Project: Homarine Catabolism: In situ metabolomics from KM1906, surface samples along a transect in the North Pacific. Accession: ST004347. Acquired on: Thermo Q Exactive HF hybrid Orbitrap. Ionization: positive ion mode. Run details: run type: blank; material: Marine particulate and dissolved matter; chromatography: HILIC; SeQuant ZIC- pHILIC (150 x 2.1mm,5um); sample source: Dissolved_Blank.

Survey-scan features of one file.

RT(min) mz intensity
4.69 168.946 2.5e4
4.69 187.999 2.3e4
4.69 475.298 2.1e4
4.69 155.053 1.9e4
4.69 322.910 1.8e4
4.70 128.107 2.2e4
4.72 68.050 2.8e4
4.72 164.046 2.5e4
4.72 155.107 1.9e4
4.72 112.087 1.8e4
4.72 98.061 1.7e4
4.72 425.267 1.7e4
4.72 283.072 1.6e4
4.72 101.060 1.6e4
4.73 174.113 2.6e4
4.73 438.379 2.2e4
4.73 273.254 1.7e4
4.73 148.035 1.6e4
4.75 120.056 2.1e4
4.75 218.212 2.0e4
4.75 218.937 1.8e4
4.75 120.081 1.7e4
4.76 343.154 2.0e4
4.76 182.081 2.0e4
4.76 97.065 1.6e4
4.78 124.051 3.9e4
4.78 200.128 2.5e4
4.78 114.105 2.3e4
4.78 233.056 1.7e4
4.78 73.066 1.7e4
4.79 60.058 1.9e4
4.81 163.062 2.6e4
4.81 97.992 2.0e4
4.81 156.991 2.0e4
4.81 142.086 1.9e4
4.81 149.014 1.8e4
4.82 227.299 2.2e4
4.82 165.139 1.8e4
4.84 141.047 6.3e4
4.84 97.042 3.5e4
4.84 140.071 3.5e4
4.84 304.248 2.1e4
4.84 108.045 1.9e4
4.86 126.066 2.6e4
4.86 178.061 2.4e4
4.87 216.096 3.8e4
4.87 493.328 1.7e4
4.89 174.066 1.9e4
4.90 324.217 2.5e4
4.90 146.081 2.2e4
4.90 428.276 2.2e4
4.90 203.045 2.0e4
4.90 157.076 1.6e4
4.92 212.212 3.3e4
4.92 136.076 2.3e4
4.92 195.092 2.1e4
4.92 137.108 2.0e4
4.92 265.177 1.7e4
4.92 113.060 1.6e4
4.93 136.062 5.0e4
4.93 425.267 1.8e4
4.93 204.077 1.8e4
4.93 149.117 1.6e4
4.95 173.043 2.8e4
4.96 235.108 5.8e4
4.96 152.071 1.8e4
4.96 297.042 1.8e4
4.98 100.040 3.8e4
4.98 339.088 1.9e4
4.98 183.161 1.7e4
4.99 354.994 1.9e4
4.99 153.091 1.7e4
4.99 194.998 1.6e4
5.01 183.186 6.3e4
5.01 482.405 2.0e4
5.01 233.056 1.9e4
5.01 709.516 1.9e4
5.01 153.077 1.6e4
5.01 251.223 1.6e4
5.03 197.154 1.6e4
5.03 123.041 1.6e4
5.04 230.065 1.8e4
5.06 166.086 5.2e4
5.06 288.113 2.0e4
5.06 264.160 1.6e4
5.07 191.164 2.1e4
5.07 194.056 1.8e4
5.07 289.249 1.8e4
5.07 218.212 1.8e4
5.07 416.374 1.8e4
5.07 182.056 1.6e4
5.07 97.065 1.6e4
5.09 382.131 1.9e4
5.10 399.109 2.7e4
5.10 357.099 2.7e4
5.10 450.185 2.0e4
5.10 140.011 1.8e4
5.10 259.072 1.6e4
5.12 206.118 1.6e4
5.13 521.359 4.1e4
